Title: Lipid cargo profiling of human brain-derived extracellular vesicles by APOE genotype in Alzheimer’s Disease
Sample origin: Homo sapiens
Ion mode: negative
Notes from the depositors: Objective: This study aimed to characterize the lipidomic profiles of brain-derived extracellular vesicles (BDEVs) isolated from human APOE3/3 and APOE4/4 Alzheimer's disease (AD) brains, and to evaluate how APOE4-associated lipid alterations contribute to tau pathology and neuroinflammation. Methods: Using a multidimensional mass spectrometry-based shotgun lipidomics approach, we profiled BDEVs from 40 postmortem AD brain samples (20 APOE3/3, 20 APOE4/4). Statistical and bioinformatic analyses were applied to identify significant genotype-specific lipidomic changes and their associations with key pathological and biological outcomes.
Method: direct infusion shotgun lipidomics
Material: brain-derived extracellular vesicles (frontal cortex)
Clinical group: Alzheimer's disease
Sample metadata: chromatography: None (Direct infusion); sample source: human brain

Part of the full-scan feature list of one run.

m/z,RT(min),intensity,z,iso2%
819.616,1.99,1.3e5,-,-
735.982,1.99,9.2e4,-,-
750.505,2.00,1.1e5,-,-
792.554,2.01,2.4e5,-,-
810.565,2.01,3.8e5,-,-
832.646,2.01,1.0e5,-,-
859.531,2.03,2.7e5,-,-
834.489,2.03,9.9e4,-,-
628.564,2.04,1.1e5,-,-
790.504,2.08,1.2e5,-,-
780.570,2.08,1.1e5,-,-
787.857,2.08,9.5e4,-,-
788.529,2.10,1.3e5,-,-
851.660,2.11,1.5e5,-,-
850.648,2.11,1.3e5,-,-
852.507,2.11,1.2e5,-,-
796.563,2.12,2.7e5,-,-
752.552,2.12,1.4e5,-,-
748.487,2.12,1.0e5,-,-
728.526,2.12,1.0e5,-,-
930.637,2.12,9.7e4,-,-
936.844,2.12,9.0e4,-,-
875.679,2.12,8.8e4,-,-
587.319,2.13,1.1e5,-,-
803.544,2.14,1.2e5,-,-
915.645,2.14,1.2e5,-,-
869.556,2.14,1.1e5,-,-
823.568,2.14,1.0e5,-,-
669.580,2.14,1.0e5,-,-
773.555,2.14,9.1e4,-,-
754.518,2.14,8.9e4,-,-
850.558,2.15,6.2e5,-,-
797.567,2.15,2.6e5,-,-
729.565,2.15,1.3e5,-,-
763.527,2.15,1.2e5,-,-
889.579,2.15,1.2e5,-,-
958.924,2.15,1.1e5,-,-
677.493,2.15,1.1e5,-,-
791.559,2.15,1.0e5,-,-
714.502,2.15,9.9e4,2,-
880.611,2.15,9.1e4,-,-
769.573,2.15,9.0e4,-,-
842.530,2.15,9.6e4,-,-
858.625,2.18,1.2e5,-,-
763.571,2.18,9.5e4,-,-
810.566,2.19,3.5e5,-,-
792.556,2.19,2.7e5,-,-
752.561,2.19,1.8e5,-,-
750.507,2.19,1.2e5,2,-
974.791,2.19,1.1e5,-,-
888.568,2.20,3.3e5,-,-
643.555,2.20,1.3e5,-,-
825.934,2.20,1.3e5,-,-
671.596,2.20,9.4e4,-,-
740.013,2.22,1.0e5,-,-
810.564,2.24,3.5e5,-,-
792.554,2.25,2.2e5,-,-
625.946,2.25,9.2e4,-,-
652.481,2.25,8.9e4,-,-
796.563,2.29,1.9e5,-,-
958.924,2.31,9.1e4,-,-
818.583,2.32,1.6e5,-,-
738.507,2.33,2.2e5,-,-
659.577,2.33,1.0e5,-,-
862.610,2.33,8.9e4,-,-
948.519,2.36,9.0e4,-,-
792.556,2.40,2.5e5,-,-
798.566,2.40,1.0e5,-,-
744.484,2.40,9.0e4,-,-
936.844,2.40,9.0e4,-,-
915.590,2.41,1.1e5,-,-
814.598,2.41,9.1e4,-,-
875.931,2.42,1.1e5,-,-
791.559,2.42,1.1e5,-,-
821.858,2.42,1.1e5,-,-
829.519,2.42,1.1e5,-,-
803.544,2.42,9.1e4,-,-
810.566,2.44,3.5e5,-,-
834.489,2.45,9.1e4,-,-
552.274,2.47,9.5e4,-,-
782.498,2.48,1.3e5,-,-
714.502,2.48,1.2e5,-,-
895.555,2.48,9.4e4,-,-
820.548,2.48,8.8e4,-,-
810.563,2.49,3.7e5,-,-
804.956,2.49,9.6e4,-,-
777.529,2.49,9.5e4,-,-
761.555,2.49,8.9e4,-,-
859.530,2.49,3.0e5,-,-
792.555,2.49,2.8e5,-,-
918.664,2.49,1.7e5,-,-
897.570,2.49,1.5e5,-,-
892.646,2.49,1.3e5,-,-
789.530,2.49,1.1e5,-,-
870.557,2.49,9.2e4,-,-
889.567,2.49,9.0e4,-,-
894.550,2.52,1.8e5,-,-
851.640,2.55,1.1e5,-,-
671.596,2.55,1.1e5,-,-
735.982,2.56,1.0e5,-,-
827.565,2.56,1.6e5,-,-
752.552,2.56,1.5e5,-,-
763.527,2.57,1.4e5,-,-
720.861,2.57,1.2e5,-,-
901.629,2.57,1.2e5,-,-
748.989,2.57,1.1e5,-,-
842.530,2.57,1.1e5,-,-
760.489,2.60,1.1e5,1,-
782.496,2.60,9.7e4,-,-
759.494,2.61,9.7e4,-,-
770.507,2.62,9.5e4,-,-
652.480,2.62,8.9e4,-,-
750.505,2.63,1.6e5,-,-
619.919,2.63,1.4e5,-,-
682.574,2.63,1.1e5,-,-
710.472,2.63,1.0e5,-,-
695.467,2.63,1.0e5,-,-
974.790,2.63,9.5e4,-,-
728.525,2.64,1.1e5,-,-
889.578,2.64,1.0e5,-,-
744.483,2.64,1.0e5,-,-
850.648,2.64,9.7e4,-,-
873.680,2.64,9.3e4,-,-
834.489,2.65,9.4e4,-,-
790.504,2.66,1.1e5,-,-
862.610,2.70,1.0e5,-,-
798.566,2.70,1.1e5,-,-
821.858,2.71,1.1e5,-,-
782.497,2.73,1.2e5,-,-
862.526,2.74,9.7e4,-,-
873.680,2.74,9.5e4,-,-
843.539,2.74,9.3e4,-,-
750.505,2.75,1.4e5,-,-
940.831,2.75,1.2e5,-,-
870.558,2.75,9.4e4,-,-
823.568,2.75,9.1e4,-,-
850.557,2.76,6.2e5,-,-
782.537,2.76,3.1e5,-,-
851.660,2.76,1.4e5,-,-
936.844,2.76,1.2e5,-,-
711.627,2.76,9.8e4,-,-
659.577,2.76,9.7e4,-,-
872.570,2.76,9.4e4,-,-
643.449,2.76,9.3e4,-,-
792.555,2.76,2.7e5,-,-
740.539,2.76,1.2e5,-,-
723.498,2.76,1.1e5,-,-
619.290,2.77,1.3e5,-,-
715.005,2.77,1.1e5,-,-
843.519,2.77,1.1e5,-,-
827.565,2.80,1.5e5,-,-
758.935,2.80,1.1e5,-,-
798.566,2.81,1.4e5,-,-
777.529,2.81,1.1e5,-,-
760.542,2.82,8.8e4,-,-
788.528,2.83,1.6e5,-,-
643.555,2.83,1.2e5,-,-
885.506,2.83,1.0e5,-,-
907.536,2.83,9.0e4,-,-
810.566,2.83,4.2e5,-,-
796.563,2.83,2.3e5,-,-
858.625,2.83,1.1e5,-,-
671.596,2.83,1.0e5,-,-
859.530,2.84,2.8e5,-,-
671.467,2.84,1.4e5,-,-
682.574,2.84,1.4e5,-,-
820.548,2.84,1.4e5,-,-
741.505,2.84,1.3e5,-,-
748.488,2.84,1.0e5,-,-
828.576,2.84,9.7e4,-,-
872.539,2.84,9.7e4,-,-
885.596,2.84,9.6e4,-,-
773.555,2.84,9.5e4,-,-
760.489,2.85,8.8e4,-,-
750.505,2.87,1.8e5,2,-
728.012,2.88,1.5e5,-,-
590.953,2.88,9.2e4,-,-
814.598,2.88,9.1e4,-,-
791.559,2.89,1.5e5,-,-
876.432,2.89,1.3e5,-,-
889.578,2.89,1.1e5,-,-
870.560,2.89,1.0e5,-,-
842.628,2.89,9.7e4,-,-
552.274,2.89,9.6e4,-,-
761.555,2.89,9.2e4,-,-
810.564,2.90,4.1e5,-,-
748.989,2.90,1.4e5,-,-
803.544,2.90,1.3e5,-,-
862.610,2.90,8.9e4,-,-
715.005,2.90,8.8e4,-,-
859.531,2.93,2.6e5,-,-
909.932,2.93,1.2e5,-,-
973.786,2.93,1.1e5,-,-
691.947,2.94,1.5e5,-,-
763.526,2.94,1.1e5,-,-
782.498,2.95,1.2e5,-,-
603.477,2.95,1.1e5,-,-
710.974,2.95,1.0e5,-,-
667.946,2.95,9.8e4,-,-
991.919,2.95,9.3e4,-,-
920.926,2.95,9.3e4,-,-
843.520,2.96,1.4e5,-,-
748.488,2.97,1.3e5,-,-
710.472,2.97,1.3e5,-,-
619.919,2.97,1.1e5,-,-
792.555,2.98,3.0e5,-,-
710.448,2.98,1.7e5,-,-
761.555,2.98,1.1e5,-,-
820.934,2.98,1.1e5,-,-
860.542,2.99,1.5e5,-,-
741.944,2.99,1.4e5,-,-
724.531,2.99,1.4e5,-,-
754.943,2.99,1.1e5,-,-
709.442,2.99,1.0e5,-,-
889.577,2.99,9.9e4,-,-
568.440,2.99,8.9e4,-,-
641.949,3.00,1.2e5,-,-
858.625,3.00,1.1e5,-,-
907.536,3.00,1.0e5,-,-
711.627,3.00,9.8e4,-,-
934.944,3.00,9.0e4,-,-
758.935,3.01,1.8e5,-,-
614.529,3.01,1.2e5,-,-
567.951,3.01,1.2e5,-,-
804.994,3.01,8.9e4,-,-
575.948,3.02,1.4e5,-,-
714.501,3.02,1.3e5,-,-
885.597,3.02,9.2e4,-,-
872.539,3.02,9.0e4,-,-
576.955,3.04,3.7e5,-,-
841.936,3.04,1.4e5,-,-
854.936,3.04,1.3e5,-,-
634.949,3.04,1.1e5,-,-
729.565,3.04,9.6e4,-,-
708.938,3.07,1.2e5,-,-
820.935,3.07,1.1e5,-,-
826.436,3.08,1.9e5,-,-
827.565,3.08,1.9e5,1,-
760.444,3.10,1.4e5,-,-
624.955,3.10,1.2e5,-,-
976.426,3.10,1.2e5,-,-
915.644,3.10,1.1e5,-,-
866.506,3.10,1.0e5,-,-
960.937,3.10,8.8e4,-,-
609.951,3.11,6.9e5,-,-
709.945,3.11,4.4e5,-,-
925.927,3.11,3.3e5,-,-
608.953,3.11,1.6e5,-,-
591.952,3.11,1.4e5,-,-
690.946,3.11,1.3e5,-,-
590.953,3.11,1.2e5,-,-
760.489,3.11,1.1e5,-,-
676.444,3.11,1.0e5,-,-
810.441,3.11,1.0e5,-,-
772.514,3.11,9.6e4,-,-
752.552,3.11,1.5e5,-,-
806.572,3.11,9.4e4,-,-
796.563,3.12,1.5e5,-,-
920.926,3.12,1.4e5,-,-
876.937,3.12,1.3e5,-,-
850.636,3.12,1.3e5,-,-
603.477,3.12,1.2e5,-,-
892.647,3.12,1.0e5,-,-
810.565,3.13,4.5e5,-,-
676.949,3.13,2.4e5,-,-
654.949,3.13,1.3e5,-,-
744.484,3.13,1.2e5,-,-
988.846,3.13,1.2e5,-,-
728.526,3.13,9.7e4,-,-
653.493,3.13,9.4e4,-,-
943.430,3.13,9.4e4,-,-
560.455,3.14,2.2e5,-,-
575.958,3.14,9.4e4,-,-
584.953,3.15,1.4e5,-,-
726.442,3.15,1.3e5,-,-
724.531,3.15,1.3e5,-,-
684.946,3.15,1.3e5,-,-
761.555,3.15,1.1e5,-,-
909.428,3.15,9.1e4,-,-
790.940,3.16,1.1e5,-,-
810.564,3.17,3.4e5,-,-
859.532,3.17,2.4e5,-,-
577.456,3.17,1.1e5,-,-
627.454,3.19,9.7e4,-,-
843.436,3.20,1.6e5,-,-
634.949,3.21,1.4e5,-,-
687.608,3.21,8.9e4,-,-
725.939,3.23,4.3e5,-,-
751.005,3.23,1.1e5,-,-
924.929,3.23,9.8e4,-,-
907.536,3.23,9.0e4,-,-
745.559,3.24,1.4e5,-,-
976.426,3.24,1.3e5,-,-
960.937,3.24,8.8e4,-,-
570.466,3.26,1.1e5,-,-
850.637,3.29,1.6e5,-,-
795.598,3.29,1.4e5,-,-
589.498,3.29,1.2e5,-,-
614.529,3.29,1.2e5,-,-
741.505,3.29,1.2e5,-,-
728.526,3.29,1.1e5,-,-
851.660,3.29,1.1e5,-,-
711.627,3.29,1.0e5,-,-
777.529,3.29,9.8e4,-,-
895.555,3.30,1.1e5,-,-
954.844,3.30,8.8e4,-,-
889.575,3.31,1.1e5,-,-
676.444,3.31,8.9e4,-,-
693.446,3.31,2.3e5,-,-
941.923,3.31,1.9e5,-,-
591.952,3.31,1.2e5,-,-
624.955,3.31,1.0e5,-,-
803.544,3.31,9.8e4,-,-
642.947,3.32,7.0e5,-,-
592.950,3.32,5.7e5,-,-
810.564,3.32,3.9e5,-,-
792.555,3.32,3.4e5,-,-
859.529,3.32,2.9e5,-,-
643.449,3.32,1.9e5,-,-
752.559,3.32,1.8e5,-,-
558.956,3.32,1.7e5,-,-
776.438,3.32,1.5e5,-,-
617.948,3.32,1.5e5,-,-
567.951,3.32,1.4e5,-,-
772.514,3.32,1.3e5,-,-
778.903,3.32,1.3e5,-,-
828.578,3.32,1.3e5,-,-
823.567,3.32,1.1e5,-,-
834.489,3.32,1.1e5,-,-
870.560,3.32,1.0e5,-,-
659.948,3.33,5.7e5,-,-
675.942,3.33,3.4e5,-,-
658.951,3.33,2.0e5,-,-
748.488,3.33,1.8e5,-,-
791.940,3.33,1.6e5,-,-
973.785,3.33,1.3e5,-,-
710.974,3.33,9.8e4,-,-
920.926,3.33,9.2e4,-,-
959.425,3.34,1.4e5,-,-
858.929,3.35,2.8e5,-,-
909.428,3.35,1.0e5,-,-
559.954,3.36,6.3e5,-,-
850.558,3.36,5.5e5,-,-
742.941,3.36,5.4e5,-,-
759.942,3.36,4.1e5,-,-
809.939,3.36,3.1e5,-,-
808.932,3.36,2.4e5,-,-
876.432,3.36,2.0e5,2,-
991.921,3.36,1.9e5,-,-
593.452,3.36,1.6e5,-,-
791.559,3.36,1.5e5,-,-
841.935,3.36,1.4e5,-,-
580.964,3.36,1.3e5,-,-
790.504,3.36,1.1e5,-,-
767.939,3.36,1.1e5,-,-
715.005,3.36,1.1e5,-,-
626.952,3.37,3.0e5,-,-
610.452,3.37,2.2e5,-,-
754.943,3.38,1.1e5,-,-
699.479,3.39,1.2e5,-,-
934.945,3.41,1.0e5,-,-
988.846,3.41,9.6e4,-,-
734.944,3.42,1.1e5,-,-
901.546,3.42,1.1e5,-,-
897.570,3.42,9.8e4,-,-
684.946,3.44,1.3e5,-,-
715.005,3.44,1.3e5,-,-
791.941,3.45,1.2e5,-,-
792.556,3.46,3.0e5,-,-
926.429,3.46,1.7e5,-,-
760.444,3.46,1.3e5,-,-
806.572,3.46,1.2e5,-,-
754.577,3.46,1.0e5,-,-
767.940,3.46,9.8e4,-,-
859.531,3.47,2.7e5,-,-
891.928,3.47,1.8e5,-,-
826.436,3.47,1.8e5,-,-
751.005,3.47,1.5e5,-,-
859.431,3.47,1.4e5,-,-
723.498,3.47,1.3e5,-,-
760.489,3.47,1.2e5,-,-
726.441,3.47,1.1e5,-,-
823.567,3.47,1.1e5,-,-
787.856,3.47,1.0e5,-,-
709.441,3.47,9.1e4,-,-
920.927,3.48,1.0e5,-,-
567.447,3.48,9.3e4,-,-
850.642,3.49,1.2e5,-,-
820.548,3.49,1.1e5,-,-
821.859,3.49,1.0e5,-,-
843.519,3.49,1.0e5,-,-
654.949,3.49,8.9e4,-,-
810.441,3.52,1.1e5,-,-
759.494,3.52,1.0e5,-,-
796.563,3.54,1.8e5,-,-
904.950,3.54,9.0e4,-,-
687.608,3.54,9.0e4,-,-
848.654,3.55,1.4e5,-,-
876.935,3.55,9.7e4,-,-
792.555,3.56,2.5e5,-,-
